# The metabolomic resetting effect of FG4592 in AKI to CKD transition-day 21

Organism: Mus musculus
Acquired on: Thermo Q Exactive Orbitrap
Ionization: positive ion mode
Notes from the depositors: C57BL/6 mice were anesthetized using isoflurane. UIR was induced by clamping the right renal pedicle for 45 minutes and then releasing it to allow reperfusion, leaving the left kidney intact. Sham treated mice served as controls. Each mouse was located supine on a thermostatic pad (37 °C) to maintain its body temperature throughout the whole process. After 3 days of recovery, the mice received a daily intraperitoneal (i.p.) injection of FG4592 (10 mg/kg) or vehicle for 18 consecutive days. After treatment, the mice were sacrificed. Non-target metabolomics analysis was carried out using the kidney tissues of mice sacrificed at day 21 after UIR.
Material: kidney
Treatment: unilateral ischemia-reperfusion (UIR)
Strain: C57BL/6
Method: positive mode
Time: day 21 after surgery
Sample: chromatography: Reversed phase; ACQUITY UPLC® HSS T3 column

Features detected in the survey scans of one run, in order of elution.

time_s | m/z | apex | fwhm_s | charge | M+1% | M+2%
769 | 275.3 | 3.0e5 | 6 | - | - | -
769 | 358.3 | 2.4e5 | 5 | - | - | -
769 | 169.1 | 2.2e5 | 31 | - | - | -
770 | 464.3 | 1.7e6 | 14 | 1 | 23 | -
770 | 306.2 | 8.1e5 | 8 | - | - | -
770 | 391.3 | 7.7e5 | 14 | - | - | -
770 | 660.4 | 5.5e5 | 26 | - | - | -
770 | 534.3 | 4.4e5 | 14 | - | - | -
770 | 112.5 | 3.7e5 | 15 | - | - | -
770 | 140.1 | 3.5e5 | 11 | - | - | -
770 | 370.3 | 3.1e5 | 6 | - | - | -
770 | 544.3 | 3.0e5 | 23 | - | - | -
770 | 316.6 | 3.0e5 | 23 | - | - | -
770 | 605.3 | 2.3e5 | 12 | - | - | -
770 | 163.1 | 2.1e5 | 21 | - | - | -
772 | 991.7 | 6.5e5 | 9 | - | - | -
772 | 114.1 | 5.9e5 | 30 | - | - | -
772 | 506.4 | 4.4e5 | 11 | 1 | 34 | -
772 | 296.6 | 4.2e5 | 12 | - | - | -
772 | 318.2 | 3.7e5 | 15 | - | - | -
772 | 124.1 | 2.5e5 | 15 | - | - | -
772 | 636.4 | 2.3e5 | 30 | - | - | -
772 | 184.1 | 2.2e5 | 11 | - | - | -
773 | 286.3 | 2.9e6 | 6 | - | - | -
773 | 132.1 | 2.2e6 | 11 | - | - | -
773 | 156.1 | 2.0e6 | 24 | 1 | 9 | 28
773 | 181.0 | 1.9e6 | 9 | - | - | -
773 | 296.1 | 1.2e6 | 15 | - | - | -
773 | 228.2 | 1.2e6 | 12 | - | - | -
773 | 330.3 | 1.1e6 | 11 | - | - | -
773 | 199.2 | 7.4e5 | 14 | - | - | -
773 | 270.3 | 5.5e5 | 6 | - | - | -
773 | 302.3 | 5.5e5 | 6 | - | - | -
773 | 318.7 | 5.5e5 | 12 | - | - | -
773 | 138.1 | 4.4e5 | 17 | - | - | -
775 | 137.0 | 1.9e6 | 12 | - | - | -
775 | 317.7 | 1.4e6 | 15 | - | - | -
775 | 114.1 | 1.2e6 | 12 | - | - | -
775 | 255.2 | 8.6e5 | 8 | - | - | -
775 | 289.3 | 8.5e5 | 9 | - | - | -
775 | 130.5 | 6.8e5 | 6 | - | - | -
775 | 124.0 | 6.6e5 | 80 | - | - | -
775 | 107.1 | 5.9e5 | 12 | - | - | -
775 | 440.3 | 3.4e5 | 20 | - | - | -
775 | 339.2 | 3.0e5 | 14 | - | - | -
775 | 524.8 | 2.8e5 | 8 | - | - | -
775 | 384.3 | 2.6e5 | 16 | - | - | -
775 | 109.1 | 2.5e5 | 9 | - | - | -
775 | 99.1 | 2.0e5 | 9 | - | - | -
776 | 434.4 | 2.7e6 | 6 | - | - | -
776 | 171.1 | 1.7e6 | 13 | - | - | -
776 | 456.4 | 1.2e6 | 4 | - | - | -
776 | 496.2 | 9.4e5 | 4 | - | - | -
776 | 104.1 | 9.0e5 | 57 | - | - | -
776 | 114.0 | 5.7e5 | 49 | - | - | -
776 | 468.3 | 5.7e5 | 19 | - | - | -
776 | 623.3 | 4.3e5 | 23 | - | - | -
776 | 450.2 | 4.1e5 | 9 | - | - | -
776 | 153.0 | 3.8e5 | 23 | - | - | -
776 | 307.1 | 3.4e5 | 17 | - | - | -
776 | 106.1 | 3.1e5 | 80 | - | - | -
776 | 548.3 | 3.0e5 | 36 | - | - | -
776 | 154.0 | 2.7e5 | 59 | - | - | -
776 | 122.1 | 2.6e5 | 71 | - | - | -
776 | 478.4 | 2.4e5 | 9 | 1 | 46 | -
776 | 644.4 | 2.3e5 | 27 | - | - | -
776 | 116.1 | 2.2e5 | 9 | - | - | -
776 | 306.7 | 1.9e5 | 18 | - | - | -
778 | 340.3 | 2.8e6 | 27 | 1 | 19 | -
778 | 351.2 | 2.0e6 | 9 | 1 | 23 | -
778 | 166.1 | 1.4e6 | 33 | - | - | -
778 | 360.3 | 9.1e5 | 6 | - | - | -
778 | 183.0 | 8.9e5 | 13 | - | - | -
778 | 262.3 | 8.4e5 | 7 | - | - | -
778 | 120.1 | 8.3e5 | 17 | - | - | -
778 | 141.1 | 5.9e5 | 15 | - | - | -
778 | 110.5 | 5.5e5 | 10 | - | - | -
778 | 167.0 | 3.2e5 | 24 | - | - | -
778 | 206.1 | 2.8e5 | 30 | - | - | -
778 | 466.2 | 2.6e5 | 10 | - | - | -
778 | 161.0 | 2.4e5 | 35 | - | - | -
778 | 179.1 | 2.3e5 | 9 | - | - | -
778 | 468.3 | 1.9e5 | 10 | - | - | -
778 | 217.2 | 1.8e5 | 9 | - | - | -
779 | 155.0 | 3.3e6 | 7 | 1 | 11 | -
779 | 302.3 | 1.9e6 | 7 | - | - | -
779 | 336.3 | 9.8e5 | 9 | 1 | 16 | -
779 | 402.3 | 6.4e5 | 14 | - | - | -
779 | 219.1 | 6.2e5 | 9 | - | - | -
779 | 214.3 | 4.8e5 | 4 | - | - | -
779 | 146.1 | 4.6e5 | 10 | - | - | -
779 | 336.5 | 4.5e5 | 10 | 1 | 35 | -
779 | 573.3 | 4.1e5 | 27 | 1 | 36 | -
779 | 138.1 | 3.6e5 | 18 | - | - | -
779 | 572.4 | 2.4e5 | 15 | - | - | -
779 | 377.2 | 2.2e5 | 9 | - | - | -
779 | 526.4 | 2.1e5 | 13 | - | - | -
781 | 273.3 | 1.7e6 | 7 | - | - | -
781 | 159.0 | 1.4e6 | 18 | - | - | -
781 | 129.1 | 4.9e5 | 27 | - | - | -
781 | 141.1 | 4.9e5 | 10 | - | - | -
781 | 237.0 | 3.3e5 | 47 | - | - | -
781 | 275.3 | 2.5e5 | 20 | - | - | -
781 | 139.1 | 2.3e5 | 24 | - | - | -
781 | 454.3 | 2.0e5 | 26 | - | - | -
781 | 172.1 | 1.9e5 | 32 | - | - | -
781 | 815.7 | 1.8e5 | 15 | - | - | -
782 | 228.2 | 8.1e5 | 10 | - | - | -
782 | 132.0 | 7.0e5 | 18 | - | - | -
782 | 109.5 | 6.4e5 | 24 | - | - | -
782 | 130.1 | 6.2e5 | 39 | - | - | -
782 | 256.3 | 6.1e5 | 26 | - | - | -
782 | 89.5 | 6.1e5 | 65 | - | - | -
782 | 331.3 | 5.3e5 | 27 | - | - | -
782 | 110.5 | 5.3e5 | 6 | - | - | -
782 | 99.5 | 5.0e5 | 79 | - | - | -
782 | 146.1 | 4.6e5 | 15 | - | - | -
782 | 168.0 | 4.1e5 | 47 | - | - | -
782 | 332.3 | 4.1e5 | 7 | 1 | 36 | -
782 | 140.1 | 3.7e5 | 12 | - | - | -
782 | 275.2 | 3.2e5 | 18 | - | - | -
782 | 297.2 | 3.1e5 | 7 | - | - | -
784 | 181.0 | 3.0e6 | 15 | - | - | -
784 | 488.3 | 2.7e6 | 6 | - | - | -
784 | 360.3 | 2.5e6 | 6 | - | - | -
784 | 132.1 | 2.4e6 | 14 | 1 | 8 | -
784 | 84.0 | 1.3e6 | 6 | - | - | -
784 | 120.0 | 1.1e6 | 80 | 1 | 13 | -
784 | 98.5 | 9.2e5 | 55 | - | - | -
784 | 262.3 | 7.3e5 | 6 | - | - | -
784 | 112.5 | 5.7e5 | 21 | - | - | -
784 | 555.3 | 4.9e5 | 26 | 1 | 33 | -
784 | 319.3 | 3.9e5 | 9 | - | - | -
784 | 167.0 | 2.3e5 | 15 | - | - | -
784 | 265.1 | 2.0e5 | 7 | - | - | -
784 | 595.3 | 2.0e5 | 21 | - | - | -
784 | 99.1 | 1.8e5 | 10 | - | - | -
785 | 570.3 | 9.0e5 | 12 | 1 | 36 | -
785 | 88.1 | 7.3e5 | 168 | - | - | -
785 | 199.2 | 6.8e5 | 42 | - | - | -
785 | 131.1 | 5.6e5 | 24 | - | - | -
785 | 393.1 | 5.1e5 | 6 | - | - | -
785 | 274.3 | 4.7e5 | 11 | - | - | -
785 | 312.3 | 4.7e5 | 6 | - | - | -
785 | 200.0 | 4.7e5 | 106 | - | - | -
785 | 398.3 | 4.5e5 | 8 | - | - | -
785 | 344.3 | 3.8e5 | 6 | - | - | -
785 | 528.3 | 3.2e5 | 38 | - | - | -
785 | 125.1 | 1.9e5 | 18 | - | - | -
787 | 155.0 | 3.0e6 | 11 | - | - | -
787 | 102.1 | 2.2e6 | 18 | - | - | -
787 | 159.0 | 1.7e6 | 8 | - | - | -
787 | 137.0 | 1.6e6 | 18 | - | - | -
787 | 417.3 | 1.1e6 | 6 | 1 | 27 | -
787 | 416.3 | 1.0e6 | 8 | - | - | -
787 | 132.0 | 8.6e5 | 11 | - | - | -
787 | 464.3 | 8.5e5 | 21 | - | - | -
787 | 123.1 | 7.5e5 | 36 | - | - | -
787 | 324.3 | 5.6e5 | 6 | - | - | -
787 | 277.2 | 5.5e5 | 6 | - | - | -
787 | 107.1 | 5.1e5 | 58 | - | - | -
787 | 121.0 | 5.0e5 | 24 | - | - | -
787 | 319.3 | 4.8e5 | 23 | - | - | -
787 | 450.2 | 3.4e5 | 6 | - | - | -
787 | 128.1 | 3.3e5 | 17 | - | - | -
787 | 509.3 | 3.2e5 | 24 | - | - | -
787 | 187.1 | 2.8e5 | 21 | - | - | -
787 | 614.4 | 2.7e5 | 17 | - | - | -
788 | 313.2 | 3.4e6 | 6 | 1 | 19 | -
788 | 156.1 | 2.8e6 | 18 | 1 | 8 | 14
788 | 166.0 | 2.0e6 | 65 | 1 | 12 | 12
788 | 84.0 | 1.5e6 | 59 | - | - | -
788 | 128.1 | 6.3e5 | 14 | - | - | -
788 | 141.1 | 5.3e5 | 11 | - | - | -
788 | 193.0 | 5.2e5 | 45 | - | - | -
788 | 116.0 | 4.8e5 | 64 | - | - | -
788 | 228.0 | 3.4e5 | 61 | - | - | -
788 | 336.3 | 3.2e5 | 27 | - | - | -
788 | 211.1 | 3.0e5 | 9 | - | - | -
788 | 133.0 | 2.9e5 | 15 | - | - | -
788 | 242.2 | 2.9e5 | 6 | - | - | -
788 | 154.0 | 2.7e5 | 56 | - | - | -
788 | 237.2 | 2.6e5 | 38 | - | - | -
788 | 99.0 | 2.3e5 | 62 | - | - | -
790 | 111.5 | 1.5e6 | 80 | - | - | -
790 | 113.0 | 1.0e6 | 79 | - | - | -
790 | 350.3 | 9.3e5 | 5 | - | - | -
790 | 128.1 | 8.3e5 | 51 | - | - | -
790 | 338.3 | 7.4e5 | 8 | - | - | -
790 | 372.3 | 5.4e5 | 12 | - | - | -
790 | 110.5 | 5.1e5 | 6 | - | - | -
790 | 117.1 | 2.1e5 | 23 | - | - | -
790 | 116.5 | 1.9e5 | 20 | - | - | -
791 | 362.8 | 3.5e6 | 6 | - | - | -
791 | 332.3 | 3.4e6 | 8 | 1 | 20 | -
791 | 242.3 | 8.5e5 | 6 | - | - | -
791 | 167.0 | 3.0e5 | 21 | - | - | -
791 | 520.3 | 2.7e5 | 23 | - | - | -
791 | 202.1 | 2.4e5 | 15 | - | - | -
793 | 304.3 | 1.0e6 | 5 | - | - | -
